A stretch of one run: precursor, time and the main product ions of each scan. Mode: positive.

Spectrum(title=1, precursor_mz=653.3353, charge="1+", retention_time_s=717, mz=[161.0365, 173.0365, 179.0472, 225.0681, 227.0472, 229.0992, 255.0786, 281.1305, 283.1099, 284.1132, 293.1306, 295.1096, 297.1254, 311.1412, 312.1447, 313.1205, 337.1931, 339.1725, 353.1882, 367.2038, 368.2068, 369.1828, 391.1083, 447.1700, 485.1508, 541.2124, 542.2148, 597.2751, 598.2786, 621.3112, 635.3255, 653.3372], i=[7, 6, 6, 8, 19, 17, 16, 48, 66, 7, 8, 7, 23, 95, 6, 16, 59, 14, 12, 97, 9, 11, 9, 29, 9, 111, 15, 567, 82, 18, 6, 999])

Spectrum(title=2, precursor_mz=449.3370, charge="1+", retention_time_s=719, mz=[109.1202, 137.1177, 191.1402, 195.2285, 235.1289, 237.2283, 239.2394, 249.3120, 251.2188, 265.2505, 277.1943, 281.2090, 291.2414, 305.2015, 319.2286, 335.1644, 347.3097, 349.2080, 361.4019, 373.3651, 375.3143, 385.3821, 387.3681, 389.3166, 390.4561, 391.2661, 393.1382, 403.3844, 404.4594, 405.2926, 407.4265, 413.3194, 414.2266, 431.3630, 432.2136, 449.3311], i=[22, 25, 29, 28, 36, 32, 24, 24, 24, 24, 25, 23, 55, 29, 70, 85, 43, 63, 75, 22, 28, 27, 37, 185, 25, 74, 61, 69, 28, 37, 26, 105, 49, 723, 184, 999])

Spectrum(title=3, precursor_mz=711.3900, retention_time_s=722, mz=[253.2504, 293.1409, 309.1899, 311.3080, 323.2306, 339.2546, 353.1553, 377.3992, 397.2408, 409.2004, 421.3740, 425.2950, 437.2003, 449.3643, 467.2928, 479.3105, 484.8411, 505.2563, 507.2661, 509.0760, 523.4348, 536.6533, 539.2653, 581.2754, 583.3199, 623.3694, 637.4423, 639.4572, 651.4058, 653.3476, 667.5573, 676.7036, 692.9144, 693.5639, 694.4903, 702.7966], i=[18, 22, 30, 17, 24, 20, 33, 26, 18, 24, 19, 17, 18, 20, 33, 19, 18, 21, 26, 21, 27, 27, 18, 61, 21, 27, 22, 21, 54, 999, 28, 22, 54, 88, 43, 19])

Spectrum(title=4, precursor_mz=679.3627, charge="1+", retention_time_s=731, mz=[181.0077, 243.1783, 277.2012, 293.2808, 294.1075, 309.3089, 311.2682, 347.3061, 365.2020, 379.3005, 393.3076, 417.3445, 455.3188, 478.1995, 490.2960, 491.3722, 521.4453, 537.0999, 549.3887, 557.9387, 561.7017, 572.7203, 575.4319, 581.4197, 591.3206, 594.7003, 619.4097, 621.3676, 623.3177, 631.4515, 643.5081, 661.4977, 662.5807, 668.9023, 669.8950, 679.3722], i=[60, 54, 137, 54, 56, 63, 53, 96, 86, 93, 76, 76, 92, 64, 65, 94, 62, 154, 128, 57, 75, 75, 97, 88, 87, 71, 275, 123, 76, 68, 80, 521, 326, 82, 68, 999])

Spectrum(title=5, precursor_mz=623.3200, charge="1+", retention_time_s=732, mz=[147.1170, 148.1202, 189.1637, 190.1672, 223.0516, 239.0470, 244.9977, 295.1094, 296.1126, 321.0284, 377.0913, 378.0950, 433.1541, 434.1576, 435.1602, 510.1888, 566.2516, 623.3166], i=[84, 42, 30, 21, 19, 33, 81, 40, 36, 38, 75, 67, 459, 679, 117, 25, 33, 999])

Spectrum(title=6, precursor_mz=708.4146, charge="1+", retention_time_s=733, mz=[157.0665, 207.1372, 253.2592, 270.2521, 286.9620, 303.1900, 336.2313, 345.3380, 361.3837, 363.3180, 365.3119, 406.3850, 408.2401, 432.3049, 447.2343, 478.0087, 480.3567, 520.4149, 546.2723, 547.2691, 565.7369, 578.4880, 592.4111, 600.6921, 614.5837, 621.3853, 622.5433, 648.3141, 649.3229, 650.3864, 654.2766, 663.4619, 667.8611, 673.3886, 690.5407, 691.5598], i=[56, 51, 52, 63, 48, 65, 56, 62, 54, 54, 54, 80, 138, 48, 58, 73, 49, 55, 52, 52, 52, 78, 70, 86, 96, 999, 125, 149, 79, 183, 76, 76, 64, 175, 284, 337])

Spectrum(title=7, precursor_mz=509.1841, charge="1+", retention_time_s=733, mz=[223.0766, 241.1034, 279.1322, 297.1536, 397.0770, 453.1618, 453.7957], i=[127, 14, 81, 18, 43, 999, 30])

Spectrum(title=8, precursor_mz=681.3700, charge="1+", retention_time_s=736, mz=[237.1983, 263.2909, 320.0345, 339.0868, 351.2087, 371.4085, 379.2383, 397.2242, 437.5027, 439.3047, 441.3528, 447.4048, 453.4801, 481.2442, 491.2891, 493.4806, 501.5256, 509.3956, 518.6142, 535.2785, 551.3727, 563.0224, 566.6279, 567.4883, 593.3688, 596.1876, 620.7709, 621.4475, 622.4446, 623.3392, 625.4243, 637.3793, 639.3705, 662.7458, 663.6297, 664.5833], i=[25, 24, 28, 27, 33, 30, 67, 24, 35, 29, 31, 26, 30, 35, 33, 28, 36, 30, 34, 48, 144, 33, 30, 47, 61, 27, 32, 304, 999, 62, 39, 36, 90, 72, 110, 29])

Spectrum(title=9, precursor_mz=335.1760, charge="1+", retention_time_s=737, mz=[109.1377, 137.0952, 159.1037, 191.1595, 193.1428, 205.1005, 213.2430, 215.2027, 221.1380, 223.0668, 231.2006, 243.1945, 244.0831, 247.2190, 249.2419, 253.3117, 255.2870, 259.2693, 261.2046, 269.1594, 271.1909, 271.8195, 275.3026, 277.2145, 279.0908, 281.3193, 283.2404, 289.2271, 291.3451, 295.2327, 299.2235, 305.1760, 317.2769, 318.0924], i=[17, 10, 27, 11, 27, 41, 51, 72, 22, 177, 22, 402, 10, 35, 25, 40, 16, 11, 12, 25, 298, 21, 26, 145, 999, 63, 21, 32, 13, 16, 12, 11, 178, 19])

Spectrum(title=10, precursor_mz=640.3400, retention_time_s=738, mz=[255.2716, 283.2444, 284.2782, 331.1891, 335.1698, 341.3866, 342.2429, 343.3524, 351.3555, 354.2805, 387.3200, 388.3712, 408.3929, 433.2831, 434.2371, 449.1533, 452.2164, 454.3858, 466.4471, 468.4001, 482.4006, 510.4511, 528.3981, 555.1949, 563.5478, 566.5789, 580.3468, 582.4817, 583.6284, 584.3328, 596.5052, 605.5427, 622.4558, 623.4630, 624.0881, 631.8726], i=[42, 61, 22, 22, 29, 28, 15, 16, 16, 18, 42, 46, 16, 140, 142, 15, 15, 32, 20, 16, 16, 39, 17, 20, 16, 23, 58, 15, 31, 234, 20, 85, 179, 999, 30, 17])

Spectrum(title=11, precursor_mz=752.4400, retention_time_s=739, mz=[215.1267, 220.9557, 245.1996, 335.3651, 346.2915, 391.1776, 419.3267, 434.2946, 482.5563, 507.5167, 508.3879, 520.1963, 521.2295, 522.4347, 537.3764, 578.5865, 587.5945, 621.3045, 622.4528, 643.3536, 651.4692, 663.6439, 664.4399, 676.5932, 680.5242, 689.5207, 692.6254, 693.4702, 694.5713, 708.4389, 717.6573, 722.7908, 734.1167, 734.7311, 735.6522, 743.8152], i=[136, 141, 127, 144, 135, 154, 166, 135, 131, 156, 134, 259, 191, 136, 131, 207, 217, 999, 380, 131, 158, 181, 130, 169, 188, 188, 542, 190, 345, 256, 266, 147, 558, 907, 549, 514])

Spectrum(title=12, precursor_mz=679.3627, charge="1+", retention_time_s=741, mz=[209.1916, 223.2741, 267.1544, 295.2214, 299.3519, 307.0771, 348.8263, 359.3027, 420.3740, 421.6991, 432.2761, 433.3127, 434.1803, 435.2882, 437.2847, 451.2904, 462.3769, 463.3449, 478.5133, 479.3480, 506.5362, 507.3831, 513.3481, 561.6768, 562.4314, 565.4187, 569.0289, 570.4200, 591.4517, 602.3195, 605.4390, 619.6492, 640.3434, 660.6518, 661.6836, 662.5660], i=[107, 210, 84, 71, 296, 77, 101, 130, 131, 141, 351, 72, 143, 253, 104, 292, 122, 225, 144, 372, 229, 196, 351, 83, 93, 167, 327, 101, 408, 93, 160, 670, 268, 98, 999, 841])

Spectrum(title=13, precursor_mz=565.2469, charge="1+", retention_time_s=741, mz=[215.2188, 241.1737, 243.2032, 271.2087, 279.1314, 335.1678, 453.1505, 509.2369, 547.4161], i=[37, 41, 10, 101, 48, 147, 51, 999, 15])

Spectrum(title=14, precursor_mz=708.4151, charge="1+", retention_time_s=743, mz=[213.0834, 237.2371, 373.9698, 376.3488, 448.3677, 461.5568, 462.2917, 478.5311, 487.3759, 491.5262, 519.3517, 537.0942, 546.5749, 554.6193, 576.2689, 577.4291, 578.4688, 587.2126, 614.6436, 620.3506, 621.5821, 631.6908, 632.6320, 643.7736, 647.4648, 648.6194, 649.5417, 650.4517, 664.1800, 667.1854, 673.3362, 675.4772, 676.4461, 689.6754, 690.5949, 691.6454], i=[203, 127, 129, 272, 191, 150, 128, 164, 135, 154, 169, 143, 160, 121, 126, 126, 382, 137, 124, 164, 448, 188, 119, 135, 134, 421, 210, 292, 431, 139, 477, 266, 223, 346, 999, 758])

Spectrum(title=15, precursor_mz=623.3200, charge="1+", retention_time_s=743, mz=[147.1168, 148.1203, 189.1642, 190.1678, 223.0523, 239.0464, 244.9974, 295.1089, 296.1126, 321.0287, 377.0912, 378.0952, 433.1538, 434.1574, 435.1604, 510.1844, 566.2495, 623.3165], i=[68, 33, 23, 18, 21, 22, 63, 32, 32, 30, 56, 54, 367, 542, 109, 19, 23, 999])

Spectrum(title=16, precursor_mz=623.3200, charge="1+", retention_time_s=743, mz=[184.0567, 215.0408, 241.2705, 242.2104, 243.3059, 271.2019, 272.2039, 273.2654, 279.1817, 280.2523, 335.2056, 336.1829, 337.1898, 433.1772, 434.1928, 435.2144, 454.1809, 509.1969, 510.2386, 511.2276, 565.3132, 566.3536, 567.3044, 623.3239], i=[44, 30, 58, 57, 36, 74, 101, 54, 31, 28, 70, 102, 73, 72, 135, 35, 27, 50, 219, 269, 61, 490, 882, 999])

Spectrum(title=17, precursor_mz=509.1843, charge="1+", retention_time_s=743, mz=[223.0121, 241.0457, 279.1104, 297.2054, 397.1423, 449.2899, 453.1258, 453.7520, 491.3472], i=[124, 14, 78, 12, 39, 14, 999, 31, 32])

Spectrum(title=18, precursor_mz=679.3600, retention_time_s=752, mz=[351.1386, 363.2719, 375.3619, 377.2529, 379.2607, 393.3323, 420.7143, 421.3201, 433.3381, 435.2383, 449.2058, 451.2632, 463.2840, 475.1057, 477.3435, 479.3463, 493.2967, 505.2451, 507.3627, 521.3740, 531.6351, 549.2464, 565.2278, 591.3649, 603.5078, 605.2369, 607.4355, 618.4485, 619.4155, 621.4093, 623.5137, 635.3096, 643.5936, 644.5107, 661.3430, 662.4388], i=[58, 68, 71, 68, 80, 58, 68, 63, 96, 131, 62, 86, 114, 63, 102, 101, 72, 98, 59, 84, 64, 283, 101, 180, 69, 159, 60, 83, 316, 256, 113, 115, 100, 60, 999, 615])

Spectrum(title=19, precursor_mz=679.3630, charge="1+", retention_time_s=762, mz=[291.2153, 335.2503, 377.2633, 379.3085, 393.2964, 395.1570, 407.3227, 419.3132, 421.4125, 435.3936, 447.3957, 477.2778, 479.3195, 489.3717, 491.4365, 493.3431, 505.4009, 507.4912, 521.3771, 523.3362, 533.3492, 547.4116, 549.3668, 565.3376, 579.5092, 591.5187, 618.7792, 619.4523, 621.5673, 623.6085, 633.4427, 635.6112, 644.4454, 660.7655, 661.5305, 662.5606], i=[68, 74, 97, 74, 65, 76, 96, 90, 64, 66, 112, 67, 105, 70, 114, 127, 85, 112, 94, 110, 123, 67, 259, 107, 74, 189, 72, 268, 165, 125, 98, 89, 87, 130, 999, 722])

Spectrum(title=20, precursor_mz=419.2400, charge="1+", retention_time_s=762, mz=[85.0509, 113.0800, 123.0803, 127.1330, 149.1178, 153.1666, 195.1467, 261.1672, 263.1399, 265.2522, 275.2283, 278.9377, 287.1482, 289.2045, 291.2237, 293.1274, 305.1998, 307.1623, 319.1427, 331.3160, 342.2941, 345.2333, 355.3217, 357.3136, 359.1849, 361.2022, 362.2838, 363.1804, 373.3527, 375.2590, 383.2823, 384.1987, 391.2599, 401.2603, 402.2413, 410.7744], i=[51, 34, 49, 206, 56, 38, 72, 37, 32, 37, 227, 41, 32, 46, 34, 159, 34, 49, 37, 77, 50, 53, 33, 51, 136, 108, 37, 281, 72, 88, 157, 84, 38, 999, 262, 57])

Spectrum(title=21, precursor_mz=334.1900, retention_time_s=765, mz=[109.0753, 111.0597, 113.0754, 123.1475, 125.1247, 131.1533, 137.0922, 139.1401, 149.0660, 153.1884, 157.0808, 164.2138, 166.1526, 167.1075, 169.1359, 171.1619, 185.2313, 187.2206, 204.2444, 215.2035, 220.2464, 229.2007, 241.1947, 258.7239, 267.2784, 271.2551, 273.2678, 274.2274, 276.1892, 288.3339, 292.2350, 298.2774, 299.2025, 306.3698, 316.2351, 317.1512], i=[89, 91, 258, 132, 82, 103, 41, 62, 255, 42, 180, 48, 58, 155, 272, 303, 81, 57, 88, 180, 63, 47, 42, 104, 46, 51, 59, 84, 55, 46, 68, 116, 170, 98, 708, 999])

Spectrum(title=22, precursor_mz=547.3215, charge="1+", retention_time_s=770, mz=[227.2296, 251.2422, 313.2220, 319.3115, 327.2900, 329.2119, 333.2669, 343.2453, 345.3282, 359.2342, 403.3827, 405.3491, 415.3337, 417.3281, 427.3054, 431.1644, 433.4242, 443.2503, 447.3282, 459.4179, 471.4601, 473.4305, 486.7249, 487.4584, 488.5599, 489.3479, 501.4286, 503.2175, 511.4048, 512.3105, 528.7661, 529.5084, 530.3575, 536.4578, 538.2070, 539.0746], i=[46, 42, 50, 42, 54, 40, 42, 71, 39, 56, 52, 53, 58, 253, 50, 48, 56, 52, 46, 104, 73, 62, 58, 291, 58, 185, 67, 151, 136, 126, 292, 999, 546, 50, 42, 60])

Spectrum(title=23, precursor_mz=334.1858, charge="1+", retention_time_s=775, mz=[97.1104, 99.0897, 101.1047, 109.0761, 111.1257, 113.1348, 115.1104, 123.1212, 125.1018, 127.0929, 131.1260, 141.1862, 149.0670, 153.1180, 155.1908, 157.1541, 167.1004, 169.1310, 171.1544, 187.2277, 199.1410, 203.1727, 215.1380, 231.9146, 259.2131, 267.1762, 271.1570, 274.1713, 276.2311, 288.2145, 292.2469, 298.2803, 299.2357, 315.3382, 316.2358, 317.1724], i=[250, 191, 233, 175, 124, 178, 213, 124, 59, 53, 99, 85, 182, 41, 83, 149, 213, 312, 182, 47, 66, 53, 149, 47, 48, 51, 88, 205, 64, 51, 50, 87, 168, 89, 794, 999])

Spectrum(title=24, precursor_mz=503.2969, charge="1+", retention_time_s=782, mz=[123.1515, 195.0525, 277.2122, 284.2524, 299.1757, 309.2995, 311.2321, 313.3327, 353.4173, 365.4108, 371.2738, 373.3166, 377.3595, 385.3137, 387.2170, 389.2963, 397.3737, 403.3244, 405.3157, 415.3125, 421.1557, 427.3811, 429.3600, 441.3909, 443.3696, 445.2280, 447.3127, 459.3716, 467.5105, 468.3911, 471.3972, 484.7250, 485.4485, 486.3267, 494.1167, 494.9975], i=[70, 49, 53, 57, 46, 81, 87, 91, 56, 60, 83, 117, 48, 50, 86, 54, 48, 49, 49, 148, 89, 83, 124, 57, 193, 209, 52, 130, 170, 132, 49, 211, 999, 731, 66, 103])

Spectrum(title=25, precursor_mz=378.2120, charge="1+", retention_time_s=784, mz=[85.0949, 99.0524, 113.1183, 115.1396, 123.1070, 125.1510, 137.1031, 139.1589, 141.1789, 142.1664, 155.1047, 157.1852, 159.0576, 165.1795, 169.1412, 171.1392, 183.2083, 222.8962, 231.2435, 241.1630, 248.2628, 278.1888, 287.2803, 290.1772, 301.2567, 316.2590, 318.2080, 319.3053, 322.2174, 327.3848, 336.2472, 342.4087, 343.2405, 359.4106, 360.3177, 361.1836], i=[115, 582, 243, 565, 310, 57, 55, 89, 236, 121, 71, 628, 126, 54, 94, 84, 63, 83, 63, 81, 277, 72, 80, 149, 127, 75, 260, 112, 130, 82, 63, 103, 128, 255, 768, 999])

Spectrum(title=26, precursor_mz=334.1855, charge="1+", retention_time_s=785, mz=[97.0970, 99.1217, 109.1385, 111.1233, 113.0744, 115.0581, 123.1467, 125.1535, 130.9790, 141.0852, 149.0505, 155.1126, 157.0527, 167.1033, 169.0862, 171.1668, 187.2386, 204.0206, 206.8327, 215.1517, 232.0175, 256.2410, 258.1193, 264.2608, 271.0563, 274.2312, 275.2740, 276.2205, 278.2962, 289.2809, 292.1649, 298.3050, 299.2223, 306.3019, 316.1546, 317.2496], i=[370, 264, 145, 139, 170, 221, 105, 64, 85, 67, 237, 106, 183, 137, 302, 321, 83, 48, 49, 58, 61, 59, 46, 47, 61, 177, 52, 98, 59, 109, 82, 126, 346, 71, 692, 999])

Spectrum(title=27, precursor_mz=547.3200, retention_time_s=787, mz=[179.2243, 223.2488, 253.2461, 279.0975, 305.2005, 309.2230, 317.2245, 319.2456, 331.1054, 341.1563, 343.2968, 359.1888, 415.1408, 416.2018, 417.2604, 429.3011, 443.2861, 445.3510, 447.3324, 459.2812, 470.4237, 473.3354, 483.4396, 487.2638, 489.2242, 501.4851, 503.0967, 505.3798, 511.4412, 512.3063, 515.4584, 528.5436, 529.4502, 530.3482, 536.5654, 538.4988], i=[36, 39, 51, 36, 39, 37, 40, 48, 43, 40, 35, 34, 66, 41, 255, 41, 34, 43, 37, 127, 35, 45, 33, 249, 176, 50, 115, 43, 149, 91, 46, 251, 999, 568, 46, 95])

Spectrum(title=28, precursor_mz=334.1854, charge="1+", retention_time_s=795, mz=[81.0943, 97.0918, 99.0960, 101.0814, 109.0014, 111.0870, 113.0948, 115.0813, 123.0980, 125.1244, 129.1391, 131.0853, 137.1311, 139.1717, 141.1375, 149.1057, 155.1213, 157.0305, 164.1548, 167.0192, 169.0809, 171.1920, 187.1877, 201.1480, 204.0844, 215.1537, 221.1134, 246.2739, 257.1159, 271.2321, 288.2504, 298.0821, 299.1696, 306.2683, 316.2943, 317.1442], i=[35, 341, 101, 274, 91, 88, 214, 169, 124, 54, 39, 40, 36, 48, 98, 146, 37, 213, 35, 124, 266, 147, 52, 36, 64, 139, 33, 47, 59, 57, 74, 49, 120, 43, 430, 999])

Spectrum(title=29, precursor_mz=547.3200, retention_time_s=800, mz=[133.1363, 241.2652, 286.3053, 287.2435, 319.1639, 341.3311, 359.2381, 361.3794, 374.9038, 389.3250, 415.3668, 417.2584, 427.3014, 431.2957, 441.3276, 443.3901, 447.1147, 459.3720, 471.2859, 472.4371, 473.3506, 475.4014, 485.5173, 487.2047, 489.3981, 501.5651, 502.4623, 503.4055, 511.5468, 512.3751, 517.3779, 519.3437, 528.3965, 529.4534, 530.4549, 538.7960], i=[38, 38, 39, 49, 57, 44, 40, 49, 47, 38, 48, 253, 78, 40, 38, 49, 54, 140, 40, 66, 123, 48, 81, 224, 158, 66, 52, 95, 104, 150, 38, 52, 202, 999, 482, 127])

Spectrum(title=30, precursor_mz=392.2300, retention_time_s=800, mz=[92.0036, 94.0365, 99.0437, 139.1812, 149.0233, 150.0267, 167.0333, 168.0371, 210.9201, 231.2850, 263.1314, 267.3044, 352.8802], i=[44, 38, 94, 39, 999, 535, 100, 65, 48, 35, 42, 46, 39])

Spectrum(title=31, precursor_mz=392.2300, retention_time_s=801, mz=[99.0625, 101.0381, 111.0084, 113.1134, 114.0511, 115.1392, 125.1119, 126.8690, 137.0606, 141.1741, 149.1063, 150.0256, 157.1058, 167.0758, 168.0454, 171.1783, 177.0516, 235.1464, 261.2691, 262.0499, 278.2605, 279.2637, 280.2038, 290.3324, 294.3611, 323.3653, 329.3283, 332.3010, 341.2579, 348.3572, 350.8625, 356.3460, 357.1885, 364.3775, 374.1937, 375.1562], i=[96, 85, 77, 522, 181, 74, 88, 60, 46, 56, 999, 574, 171, 161, 93, 56, 46, 64, 53, 185, 56, 446, 803, 54, 46, 58, 78, 93, 109, 55, 69, 75, 185, 60, 651, 563])

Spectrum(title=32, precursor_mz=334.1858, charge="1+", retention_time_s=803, mz=[97.0658, 99.1085, 101.1126, 109.0772, 111.1216, 113.1052, 115.1067, 123.1556, 127.1141, 131.0905, 139.1484, 141.1580, 149.1059, 153.1553, 155.1007, 157.1188, 163.2036, 167.1875, 169.1610, 171.1731, 187.1737, 203.2484, 204.1727, 215.1782, 219.7789, 243.1578, 257.1466, 258.9922, 271.2162, 274.2674, 298.2947, 299.2077, 306.2335, 315.3160, 316.1982, 317.1248], i=[346, 132, 244, 196, 126, 179, 225, 165, 52, 70, 87, 129, 218, 62, 63, 170, 55, 103, 292, 339, 80, 92, 89, 176, 68, 74, 85, 73, 53, 187, 84, 224, 95, 141, 697, 999])

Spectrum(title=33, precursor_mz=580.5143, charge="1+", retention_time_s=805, mz=[133.0225, 177.0757, 184.0350, 195.1042, 221.1845, 229.1984, 239.1467, 265.1510, 273.2107, 283.1482, 379.3337, 423.3123, 520.0683, 522.2601, 535.4636, 545.0604, 562.4670, 563.4526], i=[44, 60, 98, 13, 28, 12, 13, 22, 59, 517, 14, 999, 19, 11, 10, 19, 549, 236])

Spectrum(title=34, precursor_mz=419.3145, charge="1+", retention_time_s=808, mz=[71.0885, 85.0951, 113.1308, 123.1530, 127.0955, 141.1780, 148.9233, 175.2229, 195.1709, 233.2553, 261.0416, 273.2574, 275.0705, 279.2519, 289.1682, 291.1889, 293.1360, 305.2171, 307.2304, 317.1178, 319.2152, 331.3870, 345.2897, 347.2068, 357.2437, 359.1870, 361.2206, 363.2168, 373.3003, 375.3034, 377.3374, 383.4401, 384.3094, 400.6709, 401.3407, 402.2643], i=[100, 233, 58, 15, 764, 76, 84, 13, 18, 20, 72, 22, 999, 23, 103, 13, 287, 27, 34, 17, 25, 32, 20, 13, 19, 68, 37, 66, 38, 24, 21, 36, 19, 66, 341, 109])

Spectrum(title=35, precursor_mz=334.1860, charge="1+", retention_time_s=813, mz=[79.0778, 99.0496, 101.0465, 109.1280, 111.1141, 113.0657, 115.1191, 121.1409, 123.0822, 125.1299, 129.0178, 131.1492, 141.1423, 149.1892, 151.1947, 153.0696, 157.0635, 163.1919, 164.0836, 167.1028, 169.1836, 171.0781, 194.2026, 204.2257, 215.2664, 241.1826, 243.2801, 250.1648, 257.1398, 267.3101, 271.3035, 274.1586, 299.1138, 306.2363, 316.2347, 317.1744], i=[50, 232, 273, 123, 115, 232, 210, 57, 165, 100, 53, 132, 186, 186, 72, 58, 193, 80, 49, 105, 218, 353, 55, 163, 190, 84, 64, 47, 157, 52, 59, 215, 202, 91, 743, 999])

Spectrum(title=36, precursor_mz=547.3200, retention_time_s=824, mz=[177.0970, 265.2779, 277.1572, 285.2572, 305.1850, 309.2470, 329.2196, 331.2993, 345.2849, 347.1752, 349.1869, 357.0923, 359.2702, 361.3010, 373.0004, 391.1880, 403.3211, 416.7233, 417.3971, 433.2746, 435.4132, 457.3120, 459.3360, 471.3358, 473.3592, 485.4555, 487.3185, 488.3010, 489.3239, 501.4022, 503.3157, 511.4421, 512.3878, 529.2955, 530.3615, 538.6982], i=[33, 29, 33, 36, 29, 32, 29, 29, 40, 29, 29, 66, 33, 34, 29, 42, 46, 29, 203, 59, 44, 30, 108, 32, 34, 60, 176, 36, 119, 52, 79, 71, 93, 999, 405, 50])

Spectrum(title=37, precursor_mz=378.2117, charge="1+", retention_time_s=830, mz=[85.1224, 95.1104, 97.1090, 99.0385, 111.0656, 113.1475, 115.0898, 123.1562, 141.1851, 142.1348, 153.0999, 155.1528, 157.0390, 171.1749, 173.2118, 191.1822, 195.1356, 230.9631, 248.2074, 275.2316, 289.3339, 290.2874, 304.2928, 311.2329, 318.1412, 320.2326, 327.2597, 332.3349, 335.3160, 336.3164, 342.3753, 343.1304, 359.2408, 360.2983, 361.2556, 369.4043], i=[89, 96, 346, 452, 208, 328, 346, 212, 200, 108, 65, 132, 307, 105, 87, 84, 94, 76, 353, 87, 85, 131, 77, 89, 210, 129, 74, 108, 62, 71, 70, 362, 218, 999, 664, 68])

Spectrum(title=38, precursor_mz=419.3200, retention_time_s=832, mz=[71.0734, 97.1365, 99.0709, 113.0818, 123.1149, 127.0993, 141.1173, 149.0056, 167.1136, 247.1211, 249.2351, 261.1146, 263.2063, 265.2862, 275.0965, 277.2924, 279.1580, 287.1320, 289.2513, 293.1971, 305.2532, 307.2263, 321.3277, 331.2270, 335.3147, 349.3526, 357.4405, 359.2733, 361.3310, 363.2703, 373.3885, 375.2169, 383.4410, 391.3482, 401.3580, 402.2665], i=[77, 22, 41, 54, 39, 631, 68, 176, 40, 22, 36, 121, 29, 42, 999, 24, 47, 22, 96, 315, 26, 112, 74, 47, 45, 22, 28, 102, 52, 97, 48, 44, 67, 42, 605, 125])

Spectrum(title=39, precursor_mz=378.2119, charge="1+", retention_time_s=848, mz=[95.0963, 99.1114, 101.0679, 111.1017, 113.1230, 115.0851, 121.0417, 123.1633, 129.1060, 131.0461, 137.1580, 141.1075, 142.1453, 157.0954, 165.1520, 171.1744, 193.2227, 194.0876, 203.1081, 221.1469, 231.1555, 248.1925, 249.2331, 279.8039, 290.3153, 296.0672, 301.1768, 316.3439, 318.1688, 320.1645, 331.3364, 342.2914, 343.3070, 360.1655, 361.2467, 369.3364], i=[100, 681, 311, 189, 363, 470, 60, 203, 58, 66, 85, 344, 127, 473, 81, 131, 56, 68, 56, 77, 69, 326, 69, 58, 60, 91, 55, 79, 139, 59, 60, 194, 177, 999, 782, 139])

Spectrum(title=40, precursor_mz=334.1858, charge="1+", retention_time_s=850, mz=[97.0566, 99.1031, 101.0481, 109.0610, 111.1244, 113.0792, 115.1270, 123.1383, 131.1270, 139.0463, 141.1445, 143.0216, 149.1628, 153.1888, 155.0862, 157.0687, 167.0988, 169.1515, 171.0654, 187.1700, 204.2498, 215.1308, 229.1612, 243.0447, 267.2515, 270.1867, 271.1982, 274.1725, 275.1497, 276.2661, 292.3155, 299.1727, 306.3649, 316.2905, 317.1694, 318.1349], i=[419, 183, 260, 122, 85, 223, 272, 188, 121, 48, 106, 51, 172, 62, 54, 155, 150, 217, 236, 53, 69, 172, 57, 61, 88, 64, 48, 140, 78, 91, 57, 211, 93, 761, 999, 48])

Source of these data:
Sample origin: Homo sapiens
MS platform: LTQ Velos ETD
Study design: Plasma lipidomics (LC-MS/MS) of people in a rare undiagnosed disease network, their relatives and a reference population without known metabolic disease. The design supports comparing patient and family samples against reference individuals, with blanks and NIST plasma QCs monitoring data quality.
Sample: method: LC-MS/MS lipidomics positive mode; material: blood plasma; clinical group: reference population, no known metabolic disease
Project: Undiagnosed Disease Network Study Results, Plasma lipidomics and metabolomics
